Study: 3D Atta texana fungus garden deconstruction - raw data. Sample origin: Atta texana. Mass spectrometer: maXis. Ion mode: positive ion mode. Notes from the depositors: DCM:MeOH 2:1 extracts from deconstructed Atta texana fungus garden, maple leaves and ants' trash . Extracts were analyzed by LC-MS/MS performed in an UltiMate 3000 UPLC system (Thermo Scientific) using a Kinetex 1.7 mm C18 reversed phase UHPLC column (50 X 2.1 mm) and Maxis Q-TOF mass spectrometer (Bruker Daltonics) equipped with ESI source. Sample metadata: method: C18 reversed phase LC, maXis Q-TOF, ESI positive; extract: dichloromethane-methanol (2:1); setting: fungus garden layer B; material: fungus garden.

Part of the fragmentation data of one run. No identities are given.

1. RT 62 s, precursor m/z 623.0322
{{289.9430, 73} / {331.9512, 113} / {351.9574, 76} / {393.9700, 207} / {395.9634, 55} / {413.9764, 135} / {415.9710, 127} / {455.9868, 197} / {475.9927, 205} / {477.9873, 365} / {540.0049, 986} / {541.0062, 118} / {558.0153, 339} / {623.0312, 999}}

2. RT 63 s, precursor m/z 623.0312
{{289.9438, 62} / {331.9523, 101} / {351.9586, 79} / {393.9695, 172} / {413.9760, 112} / {415.9704, 120} / {455.9886, 178} / {457.9837, 54} / {475.9935, 198} / {477.9886, 358} / {540.0058, 897} / {541.0085, 96} / {558.0159, 320} / {623.0319, 999}}

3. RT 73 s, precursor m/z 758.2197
{{167.0538, 459} / {225.0406, 272} / {239.0918, 391} / {281.0520, 116} / {299.0601, 999} / {300.0633, 300} / {344.9726, 152} / {355.0702, 197} / {356.0757, 167} / {359.0292, 453} / {360.0323, 126} / {415.0389, 222} / {429.0876, 137} / {503.1056, 120}}

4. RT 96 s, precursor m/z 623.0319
{{289.9406, 77} / {331.9515, 125} / {351.9584, 102} / {393.9688, 220} / {413.9767, 155} / {415.9724, 145} / {455.9857, 196} / {457.9812, 57} / {475.9927, 229} / {477.9885, 378} / {540.0051, 999} / {541.0084, 118} / {558.0168, 359} / {623.0312, 968}}

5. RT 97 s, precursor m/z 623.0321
{{289.9422, 62} / {331.9518, 116} / {351.9591, 86} / {393.9699, 209} / {413.9760, 151} / {415.9716, 147} / {455.9866, 213} / {457.9827, 66} / {475.9931, 234} / {477.9884, 376} / {540.0060, 999} / {541.0085, 121} / {558.0155, 316} / {623.0319, 906}}

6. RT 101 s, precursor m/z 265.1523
{{103.0511, 212} / {109.1002, 72} / {118.0781, 72} / {120.0790, 999} / {121.0815, 85} / {131.0493, 76} / {136.0565, 71} / {149.0951, 99} / {202.0484, 75} / {219.1514, 100} / {222.0117, 81} / {238.0341, 70} / {248.0948, 72} / {257.0411, 103}}

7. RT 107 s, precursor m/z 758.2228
{{167.0546, 330} / {225.0419, 265} / {239.0929, 460} / {241.0888, 125} / {299.0600, 999} / {300.0597, 137} / {341.0131, 198} / {344.9745, 141} / {355.0713, 239} / {359.0262, 613} / {360.0302, 150} / {415.0324, 271} / {429.0909, 166} / {503.1099, 196}}

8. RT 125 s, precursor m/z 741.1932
{{167.0559, 416} / {225.0378, 183} / {239.0945, 298} / {240.0897, 140} / {281.0504, 292} / {285.0111, 171} / {299.0584, 999} / {300.0576, 162} / {301.0613, 158} / {344.9732, 182} / {359.0235, 360} / {360.0265, 219} / {416.0302, 152} / {622.0291, 145}}

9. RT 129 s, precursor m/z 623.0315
{{289.9423, 84} / {331.9527, 104} / {351.9585, 80} / {393.9690, 226} / {413.9754, 134} / {415.9705, 146} / {455.9869, 200} / {457.9826, 69} / {475.9936, 235} / {477.9887, 379} / {540.0054, 999} / {541.0079, 112} / {558.0167, 332} / {623.0306, 965}}

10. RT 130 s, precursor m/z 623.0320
{{289.9412, 64} / {331.9517, 112} / {351.9582, 79} / {393.9691, 226} / {413.9754, 150} / {415.9708, 136} / {455.9862, 183} / {457.9828, 64} / {475.9918, 228} / {477.9873, 379} / {540.0046, 999} / {541.0082, 108} / {558.0155, 343} / {623.0317, 978}}

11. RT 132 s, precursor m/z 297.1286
{{121.0298, 90} / {122.0260, 83} / {123.1233, 100} / {181.0866, 87} / {187.0022, 99} / {189.1250, 86} / {207.0678, 83} / {208.1028, 89} / {223.0898, 86} / {257.2478, 118} / {264.0226, 91} / {279.1214, 167} / {281.1393, 161} / {297.1300, 999}}

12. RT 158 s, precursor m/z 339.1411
{{116.0695, 148} / {123.0790, 114} / {134.0972, 111} / {171.0753, 115} / {174.0503, 135} / {179.0677, 112} / {199.1685, 127} / {239.1355, 105} / {245.0949, 106} / {263.1274, 134} / {305.1433, 134} / {321.1626, 119} / {337.1291, 195} / {339.1382, 999}}

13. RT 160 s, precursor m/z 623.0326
{{289.9416, 69} / {331.9518, 99} / {351.9584, 78} / {393.9698, 222} / {413.9746, 140} / {415.9717, 142} / {455.9863, 189} / {457.9833, 53} / {475.9933, 228} / {477.9882, 405} / {540.0051, 999} / {541.0088, 114} / {558.0154, 359} / {623.0317, 970}}

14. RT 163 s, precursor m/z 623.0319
{{289.9416, 70} / {331.9517, 118} / {351.9600, 80} / {393.9701, 234} / {413.9752, 162} / {415.9710, 151} / {455.9863, 212} / {457.9818, 59} / {475.9928, 238} / {477.9882, 395} / {540.0054, 999} / {541.0082, 123} / {558.0162, 327} / {623.0316, 982}}

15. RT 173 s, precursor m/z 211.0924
{{106.0415, 83} / {106.0739, 91} / {119.0839, 199} / {121.0810, 116} / {125.0661, 124} / {135.0790, 86} / {137.0931, 92} / {149.0201, 82} / {149.0929, 164} / {167.0603, 366} / {168.0631, 124} / {185.0673, 999} / {201.0412, 84} / {211.0902, 125}}

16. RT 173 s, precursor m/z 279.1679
{{103.0511, 147} / {108.0420, 75} / {120.0775, 999} / {121.0843, 179} / {166.0869, 79} / {172.0403, 86} / {183.0628, 71} / {187.1082, 89} / {200.0327, 217} / {204.0044, 116} / {217.0040, 97} / {219.0270, 123} / {247.9899, 81} / {263.0166, 507}}

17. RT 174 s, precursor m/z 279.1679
{{97.0643, 34} / {103.0528, 178} / {120.0784, 999} / {121.0817, 93} / {135.1125, 48} / {143.0833, 35} / {145.0964, 59} / {149.0978, 50} / {161.0928, 33} / {172.0368, 36} / {182.1084, 33} / {191.0832, 46} / {219.0536, 40} / {263.0150, 150}}

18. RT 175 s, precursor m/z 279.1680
{{103.0504, 115} / {105.0682, 55} / {107.0830, 67} / {120.0772, 999} / {121.0806, 122} / {131.0872, 75} / {166.0929, 67} / {173.0943, 49} / {189.0823, 52} / {192.0257, 83} / {201.0519, 60} / {219.0493, 82} / {234.1097, 59} / {262.1775, 50}}

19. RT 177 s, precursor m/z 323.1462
{{99.0387, 299} / {105.0676, 418} / {107.0835, 266} / {109.1002, 453} / {147.0769, 292} / {151.1089, 460} / {175.1038, 290} / {193.0758, 285} / {203.1028, 310} / {221.1200, 280} / {222.1569, 371} / {307.1522, 299} / {321.1246, 476} / {323.1502, 999}}

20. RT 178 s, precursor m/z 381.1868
{{136.0570, 262} / {152.0629, 80} / {157.0999, 79} / {183.1171, 80} / {189.0867, 72} / {205.0664, 74} / {213.1262, 84} / {229.1145, 82} / {247.1290, 89} / {363.1432, 81} / {363.1774, 103} / {365.1875, 163} / {379.1716, 246} / {381.1850, 999}}

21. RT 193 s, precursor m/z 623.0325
{{289.9423, 69} / {331.9525, 117} / {351.9601, 87} / {393.9689, 234} / {413.9749, 133} / {415.9710, 140} / {455.9866, 207} / {457.9818, 58} / {475.9928, 242} / {477.9890, 386} / {540.0051, 999} / {541.0078, 124} / {558.0157, 328} / {623.0310, 993}}

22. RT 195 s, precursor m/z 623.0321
{{289.9400, 65} / {331.9527, 123} / {351.9592, 86} / {393.9694, 208} / {413.9750, 148} / {415.9712, 141} / {455.9855, 203} / {457.9829, 73} / {475.9928, 220} / {477.9880, 399} / {540.0047, 999} / {541.0085, 121} / {558.0162, 321} / {623.0317, 895}}

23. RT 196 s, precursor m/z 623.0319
{{289.9415, 68} / {331.9520, 113} / {351.9584, 80} / {393.9687, 229} / {413.9765, 151} / {415.9723, 123} / {455.9868, 201} / {457.9826, 57} / {475.9927, 211} / {477.9884, 390} / {540.0054, 999} / {541.0076, 118} / {558.0164, 333} / {623.0321, 935}}

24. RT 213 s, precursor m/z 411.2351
{{109.0976, 139} / {120.0824, 146} / {145.1001, 172} / {147.0769, 164} / {149.0943, 146} / {173.1336, 191} / {175.1101, 168} / {183.1163, 172} / {189.1698, 142} / {203.1055, 136} / {349.2327, 163} / {393.2005, 150} / {409.2148, 742} / {411.2307, 999}}

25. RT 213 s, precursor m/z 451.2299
{{133.0984, 186} / {137.0906, 114} / {175.1068, 133} / {189.1232, 143} / {199.1039, 111} / {201.1639, 136} / {227.1404, 166} / {263.1369, 134} / {389.1884, 159} / {433.2330, 122} / {435.2253, 143} / {449.2089, 287} / {449.2593, 326} / {451.2253, 999}}

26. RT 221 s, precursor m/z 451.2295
{{133.1024, 143} / {149.0915, 201} / {159.1151, 227} / {165.0879, 114} / {174.1385, 103} / {213.1208, 142} / {265.1375, 120} / {285.1458, 130} / {371.2220, 146} / {433.2261, 200} / {449.1752, 138} / {449.2119, 280} / {449.2463, 173} / {451.2274, 999}}

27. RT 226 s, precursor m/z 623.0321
{{289.9431, 83} / {331.9520, 123} / {351.9573, 83} / {353.9547, 59} / {393.9692, 238} / {413.9756, 151} / {415.9702, 144} / {455.9860, 199} / {475.9916, 228} / {477.9882, 411} / {540.0049, 999} / {541.0076, 111} / {558.0163, 331} / {623.0320, 838}}

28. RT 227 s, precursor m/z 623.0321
{{289.9420, 84} / {331.9528, 118} / {351.9598, 84} / {393.9696, 243} / {413.9753, 144} / {415.9709, 135} / {455.9869, 190} / {457.9839, 63} / {475.9928, 233} / {477.9878, 367} / {540.0052, 999} / {541.0086, 112} / {558.0160, 345} / {623.0314, 923}}

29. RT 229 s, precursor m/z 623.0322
{{289.9422, 69} / {331.9517, 119} / {351.9592, 94} / {393.9697, 216} / {413.9756, 147} / {415.9723, 155} / {455.9868, 195} / {457.9833, 65} / {475.9922, 209} / {477.9882, 372} / {540.0051, 999} / {541.0076, 115} / {558.0161, 342} / {623.0312, 963}}

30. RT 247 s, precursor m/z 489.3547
{{109.0977, 229} / {119.0815, 224} / {131.0830, 231} / {135.1140, 381} / {147.0789, 257} / {159.1136, 294} / {165.0871, 222} / {179.1026, 203} / {199.1480, 252} / {205.1575, 277} / {259.1668, 220} / {301.1783, 237} / {431.2422, 207} / {489.3528, 999}}

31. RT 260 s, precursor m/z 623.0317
{{289.9412, 58} / {331.9524, 121} / {351.9586, 91} / {393.9695, 222} / {413.9760, 142} / {415.9705, 165} / {455.9872, 180} / {457.9829, 70} / {475.9925, 243} / {477.9891, 366} / {540.0055, 999} / {541.0087, 106} / {558.0159, 324} / {623.0315, 931}}

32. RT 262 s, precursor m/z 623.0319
{{289.9416, 69} / {331.9531, 109} / {351.9585, 91} / {393.9693, 207} / {413.9764, 167} / {415.9713, 155} / {455.9869, 220} / {457.9838, 71} / {475.9930, 242} / {477.9883, 417} / {540.0057, 999} / {541.0086, 118} / {558.0161, 335} / {623.0319, 988}}

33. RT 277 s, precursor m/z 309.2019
{{105.0680, 60} / {107.0824, 127} / {121.0967, 59} / {129.0694, 64} / {131.0837, 58} / {139.1064, 63} / {145.1006, 158} / {148.1137, 65} / {149.0919, 71} / {156.1711, 64} / {175.1192, 63} / {247.0825, 64} / {293.2002, 92} / {309.2008, 999}}

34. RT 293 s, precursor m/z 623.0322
{{289.9402, 56} / {331.9521, 121} / {351.9571, 87} / {393.9695, 206} / {413.9759, 151} / {415.9705, 129} / {455.9862, 221} / {457.9825, 78} / {475.9927, 248} / {477.9882, 369} / {540.0055, 999} / {541.0071, 107} / {558.0159, 324} / {623.0317, 930}}

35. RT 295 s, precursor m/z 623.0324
{{289.9411, 59} / {331.9529, 124} / {351.9583, 90} / {393.9691, 217} / {413.9758, 152} / {415.9716, 144} / {455.9863, 215} / {457.9828, 56} / {475.9921, 231} / {477.9878, 365} / {540.0057, 999} / {541.0085, 115} / {558.0163, 344} / {623.0319, 972}}

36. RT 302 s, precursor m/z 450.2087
{{105.0667, 194} / {106.0753, 61} / {161.1279, 90} / {171.1103, 62} / {188.1422, 999} / {189.1443, 127} / {206.1535, 134} / {210.1223, 85} / {270.1426, 147} / {271.1458, 66} / {330.1657, 283} / {390.1868, 811} / {391.1920, 234} / {450.2108, 702}}

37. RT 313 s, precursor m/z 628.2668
{{105.0688, 135} / {129.0665, 132} / {131.0842, 140} / {143.0830, 156} / {157.0986, 156} / {185.1304, 999} / {186.1335, 166} / {245.1527, 317} / {387.1744, 137} / {447.1965, 247} / {507.2156, 498} / {567.2407, 978} / {568.2404, 259} / {628.2609, 231}}

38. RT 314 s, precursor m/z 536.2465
{{129.0733, 90} / {131.0818, 385} / {132.0892, 85} / {144.0797, 117} / {214.1571, 999} / {215.1608, 217} / {296.1610, 271} / {356.1785, 209} / {357.1862, 94} / {416.2027, 415} / {417.2012, 167} / {476.2205, 876} / {477.2289, 208} / {536.2455, 962}}

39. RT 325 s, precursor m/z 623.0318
{{289.9407, 77} / {331.9522, 116} / {351.9593, 88} / {393.9705, 230} / {413.9767, 152} / {415.9706, 135} / {455.9856, 216} / {475.9930, 239} / {477.9886, 412} / {540.0048, 999} / {541.0081, 130} / {558.0156, 367} / {562.2604, 82} / {623.0319, 969}}

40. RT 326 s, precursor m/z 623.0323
{{331.9522, 127} / {351.9574, 94} / {393.9696, 227} / {413.9763, 151} / {415.9707, 141} / {455.9852, 213} / {457.9820, 82} / {475.9933, 228} / {477.9883, 358} / {540.0053, 999} / {541.0092, 112} / {558.0162, 340} / {562.2598, 90} / {623.0316, 888}}

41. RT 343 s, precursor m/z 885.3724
{{263.1783, 55} / {323.1955, 91} / {383.2181, 135} / {443.2459, 47} / {525.2433, 50} / {526.2496, 48} / {645.2819, 57} / {705.3181, 80} / {765.3269, 232} / {766.3349, 62} / {825.3544, 342} / {826.3569, 150} / {827.3489, 42} / {885.3792, 999}}

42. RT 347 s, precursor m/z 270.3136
{{105.0706, 9} / {109.0998, 11} / {117.0692, 13} / {119.0794, 13} / {123.0772, 9} / {156.1757, 45} / {157.1746, 16} / {158.1869, 353} / {159.1907, 49} / {171.0828, 9} / {201.1622, 11} / {202.0069, 10} / {210.9260, 12} / {270.3128, 999}}

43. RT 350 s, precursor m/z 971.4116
{{289.1978, 71} / {349.2181, 56} / {409.2389, 77} / {469.2604, 47} / {499.3163, 52} / {731.3395, 63} / {791.3470, 98} / {792.3486, 42} / {851.3625, 90} / {852.3826, 46} / {911.3844, 290} / {912.3877, 159} / {913.3916, 40} / {971.4122, 999}}

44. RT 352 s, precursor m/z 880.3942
{{183.1018, 56} / {184.0692, 130} / {249.1813, 73} / {275.1628, 59} / {318.2197, 143} / {319.2272, 89} / {378.2406, 168} / {396.2544, 77} / {700.3146, 66} / {760.3510, 158} / {761.3499, 65} / {820.3771, 558} / {821.3796, 138} / {880.3964, 999}}

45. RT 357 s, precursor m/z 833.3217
{{167.0813, 89} / {181.0992, 107} / {209.1302, 241} / {227.1435, 81} / {269.1552, 119} / {391.1920, 78} / {471.1967, 102} / {652.2615, 64} / {711.2819, 188} / {712.3043, 64} / {713.2737, 116} / {773.2983, 351} / {774.3087, 158} / {833.3215, 999}}

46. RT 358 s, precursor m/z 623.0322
{{289.9401, 81} / {331.9510, 130} / {351.9574, 93} / {393.9696, 262} / {413.9752, 158} / {415.9704, 154} / {455.9853, 197} / {457.9801, 74} / {475.9916, 269} / {477.9880, 424} / {540.0041, 999} / {541.0081, 107} / {558.0143, 324} / {623.0306, 947}}

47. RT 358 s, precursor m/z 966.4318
{{143.0845, 46} / {171.1122, 38} / {221.1352, 42} / {276.1698, 38} / {344.2367, 61} / {404.2589, 63} / {464.2745, 46} / {465.2703, 47} / {846.4011, 97} / {847.3900, 37} / {906.4066, 250} / {907.4086, 69} / {907.4535, 76} / {966.4326, 999}}

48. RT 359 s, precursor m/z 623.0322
{{289.9422, 85} / {331.9529, 121} / {351.9583, 97} / {353.9538, 63} / {393.9692, 209} / {413.9759, 163} / {415.9722, 141} / {455.9859, 178} / {475.9931, 247} / {477.9893, 358} / {540.0056, 996} / {541.0087, 103} / {558.0169, 307} / {623.0315, 999}}

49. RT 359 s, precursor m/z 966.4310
{{131.0804, 60} / {163.0725, 47} / {167.0835, 64} / {171.1070, 51} / {201.1251, 55} / {465.2938, 97} / {666.3212, 53} / {786.3781, 54} / {846.3940, 96} / {906.4104, 134} / {907.4177, 183} / {908.4041, 50} / {963.4893, 51} / {966.4298, 999}}

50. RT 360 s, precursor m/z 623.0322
{{289.9426, 62} / {331.9528, 125} / {351.9594, 78} / {393.9686, 236} / {413.9750, 169} / {415.9700, 149} / {455.9860, 211} / {457.9824, 72} / {475.9934, 217} / {477.9882, 388} / {540.0054, 999} / {541.0076, 123} / {558.0159, 328} / {623.0316, 931}}

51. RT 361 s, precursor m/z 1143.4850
{{241.1465, 39} / {255.1938, 45} / {261.1627, 68} / {339.2826, 95} / {340.2898, 47} / {363.0927, 38} / {402.2597, 90} / {518.3311, 47} / {521.3031, 59} / {700.1908, 39} / {1023.4301, 93} / {1083.4609, 131} / {1084.4639, 141} / {1143.4901, 999}}

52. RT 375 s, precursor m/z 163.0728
{{105.0306, 999} / {105.0666, 128} / {106.0344, 173} / {116.0564, 42} / {117.0689, 42} / {129.0695, 57} / {131.0437, 125} / {132.0463, 56} / {133.0981, 55} / {143.0835, 60} / {145.0639, 103} / {146.0681, 116} / {147.0683, 87} / {161.0905, 69}}

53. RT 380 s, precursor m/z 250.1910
{{123.0777, 73} / {137.0566, 63} / {137.0930, 67} / {151.0712, 230} / {151.1094, 251} / {152.0804, 53} / {152.1112, 44} / {165.1257, 89} / {179.1041, 999} / {180.1059, 125} / {193.1177, 87} / {194.1272, 125} / {207.1722, 255} / {221.1512, 261}}

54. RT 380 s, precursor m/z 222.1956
{{95.0856, 70} / {105.0710, 51} / {106.0701, 53} / {109.0646, 54} / {119.0845, 49} / {123.0773, 184} / {137.0923, 183} / {151.1084, 999} / {152.1120, 101} / {166.1315, 46} / {179.1426, 49} / {189.1600, 43} / {207.1724, 579} / {208.1727, 147}}

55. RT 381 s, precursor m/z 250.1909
{{95.0449, 82} / {107.0846, 141} / {137.0940, 153} / {149.1288, 75} / {151.0728, 249} / {151.1090, 352} / {152.0824, 79} / {165.1273, 125} / {179.1045, 999} / {193.1200, 84} / {194.1305, 85} / {205.1174, 121} / {207.1709, 448} / {221.1525, 327}}

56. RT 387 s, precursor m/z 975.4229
{{119.0802, 108} / {131.0828, 90} / {141.0689, 113} / {161.0940, 108} / {413.2586, 90} / {414.2418, 72} / {443.2527, 72} / {453.2464, 122} / {735.3349, 126} / {855.3764, 159} / {856.3735, 84} / {915.3926, 346} / {916.4034, 189} / {975.4230, 999}}

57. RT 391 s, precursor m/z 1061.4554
{{129.0681, 83} / {139.1115, 65} / {181.1985, 65} / {182.1016, 68} / {283.1863, 71} / {499.2686, 89} / {525.2430, 85} / {529.3108, 87} / {543.1406, 66} / {559.3062, 80} / {1001.3887, 84} / {1001.4521, 161} / {1002.4379, 100} / {1061.4613, 999}}

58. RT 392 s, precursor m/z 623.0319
{{289.9420, 87} / {331.9524, 126} / {351.9594, 102} / {393.9696, 263} / {413.9764, 154} / {415.9720, 150} / {455.9864, 246} / {457.9816, 67} / {475.9935, 237} / {477.9881, 417} / {540.0059, 999} / {541.0076, 121} / {558.0164, 371} / {623.0313, 893}}

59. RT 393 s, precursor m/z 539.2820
{{135.0770, 82} / {165.0894, 999} / {166.0933, 202} / {183.1005, 977} / {184.1003, 136} / {201.1100, 168} / {225.1105, 839} / {226.1131, 295} / {243.1201, 403} / {285.1324, 143} / {311.2849, 90} / {367.1336, 105} / {537.3384, 82} / {539.2839, 371}}

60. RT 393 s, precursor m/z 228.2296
{{102.0939, 78} / {107.0597, 45} / {108.0538, 64} / {113.0276, 43} / {113.1043, 45} / {116.1018, 47} / {124.0828, 117} / {141.0968, 53} / {149.0844, 59} / {155.0836, 43} / {181.0902, 70} / {189.1086, 69} / {211.1219, 44} / {228.2301, 999}}

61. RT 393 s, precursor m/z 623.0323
{{289.9414, 75} / {331.9520, 137} / {351.9601, 82} / {393.9689, 260} / {413.9756, 167} / {415.9710, 128} / {455.9867, 185} / {457.9817, 66} / {475.9925, 247} / {477.9876, 331} / {540.0052, 999} / {541.0056, 118} / {558.0159, 324} / {623.0312, 882}}

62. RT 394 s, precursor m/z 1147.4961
{{131.0834, 41} / {205.0408, 44} / {223.0587, 42} / {239.0903, 51} / {355.0664, 43} / {442.3261, 41} / {446.1443, 43} / {585.3351, 44} / {604.0953, 54} / {1028.4564, 42} / {1087.4778, 126} / {1088.4810, 138} / {1089.4834, 41} / {1147.4907, 999}}

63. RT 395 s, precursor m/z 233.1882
{{110.0716, 37} / {119.0836, 64} / {131.0849, 64} / {133.0601, 43} / {133.0989, 53} / {147.1140, 41} / {161.0946, 67} / {162.0962, 35} / {173.0944, 35} / {184.1315, 44} / {201.1246, 101} / {217.1558, 999} / {218.1602, 165} / {233.1880, 956}}

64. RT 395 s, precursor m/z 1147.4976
{{183.1182, 81} / {215.1537, 71} / {281.1361, 73} / {319.2198, 72} / {329.2025, 75} / {355.0763, 123} / {371.0916, 87} / {445.1241, 69} / {706.3746, 71} / {805.4760, 87} / {1087.4805, 166} / {1088.4700, 151} / {1131.9216, 77} / {1147.4993, 999}}

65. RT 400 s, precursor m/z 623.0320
{{331.9531, 99} / {351.9590, 79} / {393.9694, 198} / {413.9771, 133} / {415.9714, 130} / {455.9883, 168} / {457.9837, 72} / {475.9931, 240} / {477.9883, 416} / {540.0063, 999} / {541.0085, 110} / {558.0164, 344} / {607.2550, 71} / {623.0325, 935}}

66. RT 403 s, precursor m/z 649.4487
{{119.0818, 19} / {131.0713, 14} / {155.1036, 17} / {169.0975, 13} / {182.0761, 18} / {184.0670, 22} / {205.1333, 13} / {221.1111, 13} / {261.1813, 14} / {427.3696, 12} / {474.2957, 17} / {528.3349, 12} / {647.4949, 15} / {649.4493, 999}}

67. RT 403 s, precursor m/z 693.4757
{{123.0474, 55} / {123.1161, 54} / {130.0799, 56} / {135.1156, 62} / {184.0747, 58} / {213.1613, 54} / {223.0919, 66} / {231.0966, 56} / {255.1684, 49} / {349.2011, 74} / {367.2892, 54} / {505.2959, 51} / {602.0257, 62} / {693.4747, 999}}

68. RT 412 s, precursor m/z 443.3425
{{95.0809, 158} / {107.0823, 139} / {145.0986, 189} / {147.0822, 150} / {147.1144, 171} / {157.0980, 184} / {159.1139, 179} / {161.1313, 255} / {173.1291, 158} / {183.1156, 220} / {187.1447, 170} / {199.1071, 181} / {285.1827, 152} / {443.3366, 999}}

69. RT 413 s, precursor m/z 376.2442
{{109.0588, 58} / {132.1017, 65} / {135.1102, 52} / {159.0418, 49} / {161.0935, 50} / {165.1037, 52} / {172.1095, 52} / {173.1291, 74} / {193.0988, 56} / {204.1002, 83} / {257.2016, 88} / {264.1176, 231} / {316.2198, 168} / {376.2429, 999}}

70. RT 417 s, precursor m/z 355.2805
{{137.0747, 70} / {142.1587, 60} / {147.1082, 110} / {151.1461, 66} / {157.1028, 95} / {161.0569, 67} / {163.1462, 65} / {171.0782, 64} / {253.1208, 66} / {257.1650, 60} / {337.2693, 61} / {338.2139, 78} / {342.2086, 75} / {355.2789, 999}}

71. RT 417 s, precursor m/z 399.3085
{{109.0640, 46} / {144.1297, 42} / {150.0655, 43} / {157.1065, 40} / {183.0643, 53} / {184.0791, 48} / {209.1231, 45} / {211.1496, 40} / {282.2744, 39} / {285.1091, 111} / {287.1053, 39} / {325.9823, 44} / {397.2313, 241} / {399.3053, 999}}

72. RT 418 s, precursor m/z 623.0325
{{289.9417, 73} / {331.9529, 126} / {351.9578, 87} / {393.9679, 227} / {413.9760, 155} / {415.9716, 138} / {455.9858, 184} / {475.9920, 266} / {477.9890, 380} / {540.0053, 999} / {541.0099, 117} / {558.0167, 353} / {607.2573, 93} / {623.0321, 972}}

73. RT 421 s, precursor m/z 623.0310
{{331.9532, 99} / {351.9589, 115} / {393.9705, 218} / {413.9749, 142} / {415.9706, 133} / {455.9869, 201} / {475.9932, 213} / {477.9891, 372} / {540.0050, 864} / {541.0057, 110} / {547.2521, 89} / {558.0157, 318} / {606.2678, 224} / {623.0303, 999}}

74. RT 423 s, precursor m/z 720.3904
{{131.0801, 113} / {184.0705, 201} / {240.1698, 176} / {286.1777, 207} / {287.1778, 123} / {304.1868, 211} / {347.2003, 113} / {463.2182, 104} / {548.2402, 121} / {551.4987, 163} / {600.3536, 102} / {660.3700, 387} / {661.3881, 147} / {720.3914, 999}}

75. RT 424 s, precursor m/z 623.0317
{{289.9402, 63} / {331.9529, 102} / {351.9608, 66} / {393.9707, 175} / {413.9777, 151} / {415.9721, 132} / {455.9860, 208} / {457.9810, 59} / {475.9922, 204} / {477.9887, 359} / {540.0056, 999} / {541.0093, 115} / {558.0166, 332} / {623.0320, 977}}

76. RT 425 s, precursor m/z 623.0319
{{289.9414, 73} / {331.9531, 134} / {351.9577, 86} / {393.9693, 267} / {413.9756, 143} / {415.9717, 149} / {455.9870, 187} / {457.9814, 84} / {475.9918, 246} / {477.9891, 380} / {540.0056, 999} / {541.0096, 105} / {558.0148, 344} / {623.0326, 914}}

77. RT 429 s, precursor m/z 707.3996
{{133.1001, 29} / {149.0946, 19} / {184.0667, 25} / {201.1657, 19} / {230.1534, 20} / {232.1438, 19} / {265.1419, 20} / {287.2043, 19} / {421.1885, 17} / {515.2436, 24} / {533.2939, 17} / {705.3830, 20} / {705.4617, 17} / {707.3989, 999}}

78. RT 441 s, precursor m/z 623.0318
{{331.9528, 116} / {351.9583, 81} / {393.9689, 242} / {413.9761, 162} / {415.9716, 169} / {455.9860, 225} / {457.9793, 73} / {475.9937, 279} / {477.9878, 397} / {538.2603, 89} / {540.0052, 999} / {541.0075, 113} / {558.0167, 315} / {623.0338, 886}}

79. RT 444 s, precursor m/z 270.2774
{{105.0668, 70} / {107.0872, 82} / {144.0474, 60} / {146.0631, 66} / {158.1482, 60} / {159.1543, 117} / {171.1097, 71} / {199.1503, 68} / {207.1100, 84} / {209.1116, 59} / {228.2249, 98} / {241.9238, 81} / {254.2382, 61} / {270.2766, 999}}

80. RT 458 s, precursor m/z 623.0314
{{289.9422, 94} / {331.9509, 135} / {351.9579, 85} / {393.9686, 236} / {395.9656, 64} / {413.9770, 168} / {415.9722, 160} / {455.9879, 225} / {475.9945, 246} / {477.9890, 381} / {540.0051, 999} / {541.0069, 123} / {558.0153, 347} / {623.0317, 972}}

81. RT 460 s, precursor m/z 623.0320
{{289.9404, 66} / {331.9510, 117} / {351.9587, 80} / {393.9696, 237} / {413.9763, 155} / {415.9712, 125} / {455.9860, 196} / {457.9829, 63} / {475.9947, 203} / {477.9885, 350} / {540.0055, 988} / {541.0089, 94} / {558.0172, 299} / {623.0311, 999}}

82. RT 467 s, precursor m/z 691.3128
{{99.0434, 36} / {460.2250, 48} / {503.2300, 46} / {533.2528, 43} / {593.2794, 188} / {594.2948, 39} / {595.4678, 68} / {606.2809, 43} / {629.2668, 36} / {631.2886, 113} / {632.2975, 62} / {688.3951, 36} / {689.5230, 43} / {691.3109, 999}}

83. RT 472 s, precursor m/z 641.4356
{{294.1345, 117} / {389.2432, 146} / {493.2283, 142} / {505.3388, 116} / {535.2654, 179} / {552.2816, 127} / {553.2674, 118} / {563.2639, 120} / {579.2610, 333} / {580.2727, 166} / {621.2584, 127} / {638.4067, 135} / {639.2833, 999} / {641.4283, 142}}

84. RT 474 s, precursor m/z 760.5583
{{138.0883, 181} / {156.1003, 56} / {184.0708, 999} / {185.0741, 69} / {257.2245, 66} / {272.2563, 210} / {273.2204, 59} / {274.2504, 69} / {275.2357, 67} / {278.2464, 54} / {290.2447, 113} / {292.2605, 63} / {308.2573, 91} / {580.4940, 44}}

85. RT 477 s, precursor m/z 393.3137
{{157.0984, 478} / {195.1140, 335} / {197.1302, 179} / {207.1140, 275} / {209.1308, 375} / {211.1452, 179} / {221.1290, 185} / {223.1457, 366} / {234.1390, 202} / {235.1458, 528} / {249.1617, 999} / {250.1694, 868} / {251.1765, 539} / {375.3032, 647}}

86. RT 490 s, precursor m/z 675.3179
{{177.1679, 220} / {247.1315, 387} / {265.1407, 690} / {275.1238, 233} / {293.1375, 619} / {311.1406, 276} / {445.2557, 251} / {505.2703, 245} / {557.3848, 214} / {575.4947, 254} / {577.5110, 536} / {617.4012, 740} / {673.4542, 277} / {675.3215, 999}}

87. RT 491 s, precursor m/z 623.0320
{{289.9442, 61} / {331.9532, 99} / {351.9595, 74} / {393.9686, 211} / {413.9747, 134} / {415.9723, 158} / {455.9868, 185} / {457.9839, 64} / {475.9932, 234} / {477.9892, 401} / {540.0056, 999} / {541.0060, 132} / {558.0155, 310} / {623.0319, 926}}

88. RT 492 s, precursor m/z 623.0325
{{289.9419, 72} / {331.9542, 103} / {351.9588, 92} / {393.9698, 235} / {395.9650, 65} / {413.9750, 189} / {415.9719, 133} / {455.9864, 204} / {475.9946, 237} / {477.9884, 407} / {540.0052, 999} / {541.0057, 105} / {558.0167, 369} / {623.0316, 899}}

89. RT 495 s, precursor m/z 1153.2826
{{299.0617, 338} / {355.0686, 887} / {356.0694, 669} / {357.0655, 623} / {359.0267, 332} / {360.0247, 283} / {371.1017, 536} / {372.1019, 539} / {373.0934, 439} / {374.0980, 242} / {429.0886, 440} / {431.0867, 293} / {1151.2869, 999} / {1153.2830, 944}}

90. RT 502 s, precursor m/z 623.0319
{{331.9539, 110} / {351.9591, 93} / {393.9695, 205} / {413.9741, 159} / {415.9723, 135} / {455.9858, 187} / {475.9926, 244} / {477.9883, 410} / {540.0048, 999} / {541.0089, 123} / {558.0171, 325} / {561.2841, 229} / {621.3060, 530} / {623.0315, 943}}

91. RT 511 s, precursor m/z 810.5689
{{146.9786, 41} / {184.0704, 470} / {185.0747, 44} / {348.2808, 39} / {384.1634, 40} / {532.3636, 51} / {666.4190, 999} / {667.4217, 426} / {668.4244, 70} / {778.5394, 70} / {779.5635, 50} / {792.5595, 74} / {793.5549, 39} / {810.5723, 194}}
